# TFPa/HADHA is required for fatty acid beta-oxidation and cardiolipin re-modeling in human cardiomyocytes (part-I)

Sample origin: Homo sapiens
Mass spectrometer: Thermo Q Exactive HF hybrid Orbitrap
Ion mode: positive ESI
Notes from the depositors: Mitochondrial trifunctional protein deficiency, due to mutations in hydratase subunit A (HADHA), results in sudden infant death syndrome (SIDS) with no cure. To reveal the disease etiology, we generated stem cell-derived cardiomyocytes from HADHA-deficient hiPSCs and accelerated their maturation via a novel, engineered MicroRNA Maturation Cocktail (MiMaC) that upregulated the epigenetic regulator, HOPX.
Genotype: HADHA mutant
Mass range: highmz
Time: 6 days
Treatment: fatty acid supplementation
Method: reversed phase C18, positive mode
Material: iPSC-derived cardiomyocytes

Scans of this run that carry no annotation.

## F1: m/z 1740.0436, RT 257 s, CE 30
[283.019, 100], [881.515, 72], [621.483, 26], [304.223, 13], [599.504, 5], [203.052, 5], [304.185, 4], [81.070, 4], [713.786, 4], [286.989, 4], [282.984, 3], [110.798, 3], [1474.886, 3], [394.618, 3], [133.100, 2], [104.782, 2], [74.794, 2], [80.013, 2].

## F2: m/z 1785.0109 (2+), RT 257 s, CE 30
[286.990, 100], [903.492, 31], [904.497, 20], [1785.012, 20], [304.213, 15], [287.994, 6], [3290.764, 4], [305.000, 4], [2929.832, 3], [103.622, 3], [2468.950, 3], [608.665, 3], [1168.479, 3], [161.233, 3], [148.500, 3], [752.272, 3], [167.962, 3], [164.326, 3].

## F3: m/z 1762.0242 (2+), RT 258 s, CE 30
[903.494, 100], [286.990, 80], [304.222, 8], [710.863, 4], [283.018, 4], [903.297, 4], [88.080, 3], [172.257, 3], [498.211, 2], [125.176, 2], [160.912, 2].

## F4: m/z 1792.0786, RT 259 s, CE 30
[283.019, 100], [908.534, 36], [907.529, 30], [647.498, 16], [648.507, 12], [284.022, 8], [339.290, 5], [304.189, 3], [95.085, 3], [203.052, 3], [286.994, 2], [265.009, 2], [625.514, 2], [81.070, 2], [101.008, 2], [83.086, 2], [91.054, 2], [710.879, 2].

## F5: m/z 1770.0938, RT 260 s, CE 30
[625.519, 100], [339.288, 26], [95.086, 14], [81.070, 11], [304.204, 10], [79.054, 9], [91.054, 9], [121.101, 7], [119.086, 7], [105.070, 6], [109.101, 4], [93.070, 3], [83.086, 3], [203.180, 3], [97.101, 3], [135.117, 3], [107.085, 3], [133.101, 2].

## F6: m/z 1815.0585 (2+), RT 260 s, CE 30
[286.990, 100], [929.513, 64], [930.518, 59], [283.019, 12], [287.994, 8], [305.001, 7], [907.525, 6], [304.191, 6], [304.233, 4], [268.980, 3], [713.983, 3], [485.204, 2], [625.515, 2], [908.528, 2], [349.208, 2], [103.386, 2], [463.224, 2], [103.274, 2].

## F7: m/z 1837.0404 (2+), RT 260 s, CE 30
[286.991, 100], [929.516, 30], [930.514, 23], [1837.024, 15], [304.221, 9], [287.992, 5], [305.000, 3], [710.859, 3], [1194.501, 3], [2290.369, 3], [485.195, 3], [1390.402, 3], [516.014, 3], [3046.250, 2], [115.552, 2], [346.974, 2], [924.584, 2], [219.819, 2].

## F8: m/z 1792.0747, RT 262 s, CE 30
[283.019, 100], [908.534, 43], [907.530, 43], [647.504, 18], [648.504, 14], [284.023, 6], [304.211, 5], [339.288, 5], [203.052, 5], [625.514, 4], [626.520, 2], [95.085, 2], [265.008, 2], [91.054, 2], [81.070, 2], [907.336, 2], [100.944, 2], [908.334, 1].

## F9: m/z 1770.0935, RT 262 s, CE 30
[625.520, 100], [626.523, 87], [339.289, 42], [304.214, 40], [95.086, 11], [81.070, 10], [91.054, 9], [714.025, 8], [462.717, 7], [713.901, 7], [203.179, 7], [169.044, 6], [116.570, 6], [93.070, 6], [131.026, 6], [808.751, 6], [78.679, 5].

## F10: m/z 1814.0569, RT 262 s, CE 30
[286.990, 100], [930.513, 51], [929.515, 46], [304.207, 13], [287.992, 5], [710.852, 4], [907.521, 3], [304.998, 3], [283.021, 3], [485.202, 3], [77.953, 3], [463.215, 3], [1531.165, 3], [1566.067, 3], [117.850, 3], [93.957, 3], [93.267, 2], [77.176, 2].

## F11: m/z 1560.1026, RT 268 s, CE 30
[184.073, 100], [780.552, 28], [86.096, 11], [304.206, 7], [125.000, 5], [146.981, 3], [802.537, 1], [117.388, 1], [1457.935, 1], [1418.478, 1], [198.089, 1], [804.544, 1], [804.249, 1], [620.481, 1], [74.850, 1], [179.971, 1], [115.094, 1], [182.972, 1].

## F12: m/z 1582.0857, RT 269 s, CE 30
[802.535, 100], [619.472, 62], [146.982, 37], [743.469, 34], [304.219, 20], [86.096, 17], [1582.094, 11], [659.317, 5], [426.174, 5], [943.441, 5], [304.183, 5], [153.464, 5], [284.569, 4], [106.013, 4].

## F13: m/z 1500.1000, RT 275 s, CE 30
[725.558, 100], [542.490, 57], [666.483, 56], [86.097, 15], [146.982, 15], [304.210, 13], [725.414, 3], [80.614, 3], [713.012, 3], [186.618, 2], [691.210, 2], [165.990, 2], [88.817, 2], [74.109, 2].

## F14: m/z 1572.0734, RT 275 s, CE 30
[459.246, 100], [339.288, 57], [797.523, 55], [304.221, 40], [120.966, 32], [712.569, 13], [753.842, 12], [146.697, 9], [373.952, 9], [70.471, 9], [208.450, 9], [86.157, 8], [226.084, 8], [82.916, 8], [85.006, 8], [122.784, 7].

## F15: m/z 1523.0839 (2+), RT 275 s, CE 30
[542.489, 100], [666.483, 88], [725.558, 87], [726.556, 65], [667.484, 61], [543.492, 60], [86.096, 37], [1523.078, 33], [146.982, 24], [304.200, 18], [819.510, 8], [820.509, 8], [184.073, 7], [710.897, 7], [2689.637, 6], [2104.196, 5], [2777.624, 5], [1407.789, 5].

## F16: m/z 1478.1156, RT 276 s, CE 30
[184.073, 100], [86.096, 9], [304.213, 6], [703.576, 6], [725.558, 2], [125.000, 2], [666.486, 2], [277.092, 2], [712.214, 2], [542.484, 2], [104.107, 1], [544.494, 1], [726.565, 1], [347.017, 1], [736.918, 1], [74.955, 1].

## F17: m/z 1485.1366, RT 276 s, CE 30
[184.073, 100], [86.096, 11], [782.568, 7], [125.000, 6], [703.578, 4], [104.107, 2], [1485.122, 2], [965.631, 2], [304.217, 1], [198.089, 1], [542.491, 1].

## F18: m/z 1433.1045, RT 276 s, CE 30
[184.073, 100], [730.538, 10], [86.096, 9], [703.575, 7], [1433.106, 4], [125.000, 4], [104.107, 2], [913.603, 2], [198.088, 1].

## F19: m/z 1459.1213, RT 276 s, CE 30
[184.073, 100], [86.096, 10], [756.553, 7], [125.000, 6], [703.575, 5], [1459.123, 3], [104.107, 2], [198.089, 1], [939.619, 1], [98.984, 1].

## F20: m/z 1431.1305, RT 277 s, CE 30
[726.557, 100], [727.561, 94], [543.492, 84], [667.485, 73], [668.486, 61], [542.490, 61], [86.096, 59], [544.496, 56], [146.982, 49], [184.073, 46], [725.556, 45], [728.564, 37], [304.205, 31], [1431.116, 31], [666.481, 30], [545.499, 25], [669.495, 22], [957.145, 7].

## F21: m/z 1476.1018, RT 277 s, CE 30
[542.492, 100], [725.557, 98], [666.482, 91], [726.559, 53], [86.097, 42], [667.487, 41], [304.207, 34], [184.073, 34], [146.982, 34], [543.494, 33], [689.401, 7], [1087.506, 7], [134.101, 7], [559.356, 6], [551.811, 6], [214.210, 6].

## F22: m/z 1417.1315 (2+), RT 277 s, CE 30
[184.073, 100], [725.556, 21], [542.493, 16], [86.096, 15], [666.482, 13], [703.577, 10], [726.561, 10], [304.196, 7], [104.107, 6], [1428.103, 6], [667.490, 6], [146.982, 3], [1429.113, 3], [198.089, 3], [704.580, 2], [543.493, 2], [1406.126, 2], [715.047, 2].

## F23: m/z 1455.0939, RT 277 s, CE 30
[542.490, 100], [725.555, 94], [666.483, 86], [86.097, 51], [146.982, 43], [752.514, 33], [569.456, 30], [304.204, 18], [726.560, 17], [184.073, 14], [778.527, 14], [693.446, 7], [198.090, 6], [543.496, 6], [667.484, 5], [71.073, 5], [451.784, 4], [772.367, 4].

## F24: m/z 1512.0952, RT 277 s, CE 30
[184.073, 100], [756.553, 20], [86.096, 12], [1512.093, 6], [125.000, 5], [304.193, 2], [304.233, 1], [104.107, 1], [782.564, 1], [711.988, 1], [198.088, 1], [185.077, 1].

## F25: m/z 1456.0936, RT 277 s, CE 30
[542.491, 100], [725.555, 94], [726.560, 76], [543.492, 61], [666.483, 59], [146.982, 57], [86.096, 54], [667.488, 43], [752.523, 35], [304.202, 29], [753.521, 24], [569.455, 20], [184.074, 9], [713.939, 8], [1456.081, 8], [198.090, 8], [727.558, 7], [779.520, 7].

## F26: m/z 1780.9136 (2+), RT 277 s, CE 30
[725.557, 100], [542.491, 100], [666.482, 93], [726.560, 64], [543.493, 44], [667.487, 43], [1429.132, 27], [86.096, 27], [1428.123, 21], [146.982, 19], [1430.125, 13], [727.564, 12], [198.089, 10], [668.489, 9], [544.496, 8], [304.226, 8], [712.339, 4], [71.073, 3].

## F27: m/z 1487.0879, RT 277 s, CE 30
[184.073, 100], [86.096, 9], [185.077, 8], [125.000, 5], [730.542, 4], [757.556, 4], [1487.072, 4], [731.538, 4], [756.548, 3], [104.107, 2], [304.224, 1].

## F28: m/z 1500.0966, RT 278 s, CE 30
[725.556, 100], [542.492, 74], [666.481, 57], [184.073, 46], [146.982, 24], [86.096, 24], [304.226, 14], [304.185, 6], [763.274, 4], [712.426, 4], [773.566, 4], [217.351, 4], [955.309, 3], [565.431, 3], [373.323, 3], [98.477, 3], [122.376, 3], [242.087, 3].

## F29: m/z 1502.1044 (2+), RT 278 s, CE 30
[726.559, 100], [304.215, 77], [725.550, 76], [542.488, 76], [184.073, 76], [667.483, 71], [543.494, 57], [666.487, 43], [727.563, 26], [668.491, 20], [712.230, 20], [2908.491, 16], [86.096, 16], [807.885, 14], [548.748, 13], [86.017, 13], [444.530, 13], [447.074, 13].

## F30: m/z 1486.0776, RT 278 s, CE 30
[184.073, 100], [86.097, 10], [756.553, 8], [730.538, 6], [125.000, 4], [185.077, 4], [782.572, 3], [783.575, 3], [304.203, 3], [703.573, 2], [704.576, 2], [542.490, 2], [104.107, 2], [725.562, 2].
